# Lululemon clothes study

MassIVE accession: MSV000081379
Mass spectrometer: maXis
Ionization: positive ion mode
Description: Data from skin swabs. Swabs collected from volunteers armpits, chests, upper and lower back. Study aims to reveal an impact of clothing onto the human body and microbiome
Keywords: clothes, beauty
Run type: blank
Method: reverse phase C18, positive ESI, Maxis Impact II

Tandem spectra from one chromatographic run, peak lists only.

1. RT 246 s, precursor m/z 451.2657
123.049	13.1
124.041	10.8
155.107	9.5
156.138	12.8
161.076	8.9
165.143	9.5
189.094	11.1
207.058	10.2
222.106	9.2
227.131	19.3
251.124	20.3
265.087	10.5
265.139	9.5
266.184	10.5
270.016	9.5
274.155	10.2
291.153	23.6
293.169	9.5
300.081	10.2
309.167	13.4
310.140	11.1
319.269	10.5
323.218	10.5
327.214	10.2
330.142	10.5
335.056	9.8
335.180	15.4
365.172	11.5
377.177	10.2
393.223	13.8
398.267	9.2
433.260	13.4
434.304	9.8
449.174	9.2
449.250	43.6
451.267	100.0

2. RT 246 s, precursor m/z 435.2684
95.086	8.9
111.084	8.9
122.092	9.7
143.111	9.4
158.091	8.0
170.055	8.7
171.095	7.7
173.106	14.5
189.110	23.2
199.151	11.6
213.114	19.8
213.178	8.0
223.169	7.7
227.128	18.4
231.125	11.1
235.094	7.7
245.133	14.0
263.097	7.7
291.127	8.2
300.115	8.7
335.170	9.2
377.208	7.7
381.237	8.2
383.212	11.6
397.267	8.2
401.214	68.6
402.219	12.6
417.141	7.7
417.223	9.4
417.268	8.7
418.248	8.0
419.240	12.6
425.164	8.5
433.216	9.7
433.251	11.4
435.271	100.0

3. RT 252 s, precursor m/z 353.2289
99.058	19.0
135.087	20.7
151.079	13.8
159.084	13.8
163.072	32.8
163.110	14.9
167.110	18.4
181.121	13.2
183.120	18.4
184.130	14.9
197.122	13.2
211.130	13.8
217.166	19.5
218.088	19.5
219.136	12.1
232.087	28.7
238.061	21.3
244.182	13.8
248.251	16.1
251.076	16.1
262.142	17.8
277.121	16.1
293.156	14.4
304.194	13.2
305.104	13.8
307.911	16.1
308.149	20.1
313.129	13.8
315.176	19.0
315.226	14.9
321.655	14.9
327.132	16.7
333.153	17.2
333.198	13.2
351.216	46.0
353.227	100.0

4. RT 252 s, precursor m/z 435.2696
107.084	16.5
112.091	16.9
120.092	12.1
121.113	14.3
161.092	11.7
165.046	11.7
168.079	13.4
170.128	13.0
202.122	17.3
206.082	16.9
212.127	12.1
215.110	12.5
233.084	13.0
235.079	13.9
247.135	12.1
248.121	13.0
250.115	12.1
250.190	15.6
254.153	13.9
276.147	14.3
277.141	12.1
277.220	11.7
279.310	13.4
291.192	11.7
293.132	11.7
335.180	14.7
354.096	14.7
358.189	13.4
400.222	11.7
401.219	12.5
404.244	14.7
415.235	17.7
417.259	18.6
433.225	29.4
433.252	32.5
435.272	100.0

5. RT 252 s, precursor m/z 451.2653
99.043	20.6
126.099	20.6
149.059	19.9
152.070	18.4
153.090	21.3
167.074	22.0
197.119	20.6
200.148	19.2
220.104	19.2
223.137	17.7
225.132	18.4
232.105	17.7
235.094	18.4
241.061	19.2
243.119	17.7
248.103	19.2
248.172	20.6
249.150	27.7
251.120	17.7
265.136	24.1
283.100	20.6
284.053	19.2
285.158	19.2
308.166	26.2
311.110	17.7
333.196	17.7
336.174	24.8
351.183	17.7
351.214	22.0
375.709	19.2
405.759	23.4
433.189	20.6
433.264	39.7
433.297	26.2
449.252	97.9
451.264	100.0

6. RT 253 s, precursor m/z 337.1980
109.080	6.7
123.115	6.3
164.086	16.8
171.116	10.5
181.086	14.7
185.120	8.0
189.111	12.6
195.122	10.9
197.111	13.4
203.035	5.9
209.069	10.9
233.120	5.5
237.163	10.5
239.040	9.2
243.060	9.2
257.155	3.8
263.171	15.6
277.149	14.3
283.130	12.2
284.062	5.9
284.832	4.6
291.182	9.7
292.195	5.9
293.248	13.4
318.139	10.1
318.199	10.1
319.134	10.9
319.198	10.5
320.177	7.6
321.167	12.6
321.211	11.3
335.111	6.7
335.182	10.1
335.226	8.0
337.198	100.0

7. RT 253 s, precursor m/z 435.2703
97.032	6.7
123.082	5.8
161.092	5.8
182.055	6.9
184.127	7.5
200.114	5.8
202.116	5.5
208.080	6.7
210.087	7.1
223.060	5.8
223.119	6.0
226.068	6.7
226.107	6.4
230.107	6.0
238.081	6.4
243.057	6.2
247.131	5.8
266.103	5.8
267.156	7.5
268.082	7.5
283.040	9.1
321.119	7.8
321.176	6.2
348.174	10.6
351.198	7.3
353.163	6.7
366.155	6.4
392.187	5.8
399.238	10.4
401.210	5.8
402.240	7.1
417.265	11.7
427.739	6.9
433.222	14.9
433.272	12.6
435.271	100.0

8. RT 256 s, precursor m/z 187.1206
97.069	24.1
97.105	19.7
123.080	19.7
141.089	11.7
141.127	20.4
142.099	15.3
150.136	18.2
157.123	19.0
169.123	23.4
169.158	18.2
187.123	100.0

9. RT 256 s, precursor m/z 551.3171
104.101	33.9
111.084	31.3
118.084	27.1
149.057	25.4
152.079	24.6
165.092	30.5
175.088	32.2
213.114	28.8
249.148	28.0
252.164	32.2
256.125	23.7
263.120	23.7
267.154	27.1
269.124	24.6
284.106	25.4
285.121	23.7
311.148	28.0
335.115	23.7
337.116	25.4
337.198	35.6
351.172	27.1
352.098	32.2
358.046	28.0
361.237	24.6
365.192	27.1
393.209	29.7
403.188	25.4
403.252	23.7
433.226	23.7
453.135	25.4
481.209	28.8
482.293	24.6
531.294	30.5
533.316	34.7
549.306	91.5
551.318	100.0

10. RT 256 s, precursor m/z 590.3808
123.085	27.3
143.108	20.5
145.091	24.2
173.120	25.8
177.054	24.2
182.122	22.7
205.123	22.7
206.091	20.5
217.051	30.3
222.115	24.2
227.124	28.8
245.136	100.0
261.102	22.0
268.135	28.0
289.194	24.2
293.225	27.3
308.149	21.2
327.186	23.5
338.206	22.0
348.174	21.2
349.189	22.0
351.185	22.7
360.076	27.3
368.193	27.3
379.172	26.5
383.177	25.0
391.663	22.7
443.253	21.2
479.232	21.2
535.335	21.2
537.341	27.3
557.343	29.5
568.242	22.7
569.268	24.2
573.287	22.7
587.380	29.5

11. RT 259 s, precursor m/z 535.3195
100.076	24.0
105.072	24.0
124.123	20.5
151.032	32.9
152.082	24.0
187.109	20.5
204.109	21.2
205.134	23.3
219.077	20.5
225.066	24.7
225.110	26.7
242.107	23.3
255.134	24.7
260.111	24.0
261.060	25.3
261.160	20.5
295.149	34.9
306.145	25.3
309.155	28.1
331.141	21.9
335.180	38.4
357.247	20.5
361.200	20.5
377.194	26.7
392.191	32.9
419.245	28.8
422.217	22.6
432.269	24.7
452.291	23.3
471.178	21.2
489.315	21.9
517.309	29.4
519.291	34.9
522.652	22.6
533.299	63.7
535.319	100.0

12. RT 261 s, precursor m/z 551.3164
95.084	53.2
106.074	26.6
110.064	27.5
114.088	26.6
123.049	34.9
153.095	28.4
174.132	30.3
175.077	28.4
182.097	30.3
209.121	39.4
211.170	30.3
215.104	27.5
217.077	26.6
223.134	28.4
247.090	28.4
261.069	32.1
263.077	28.4
267.160	31.2
279.164	28.4
321.118	30.3
351.136	34.9
352.220	26.6
365.115	27.5
385.116	33.0
393.236	43.1
399.202	26.6
405.185	28.4
435.244	30.3
451.247	33.0
473.294	28.4
473.745	27.5
493.239	30.3
494.287	32.1
517.159	28.4
533.298	35.8
549.296	100.0
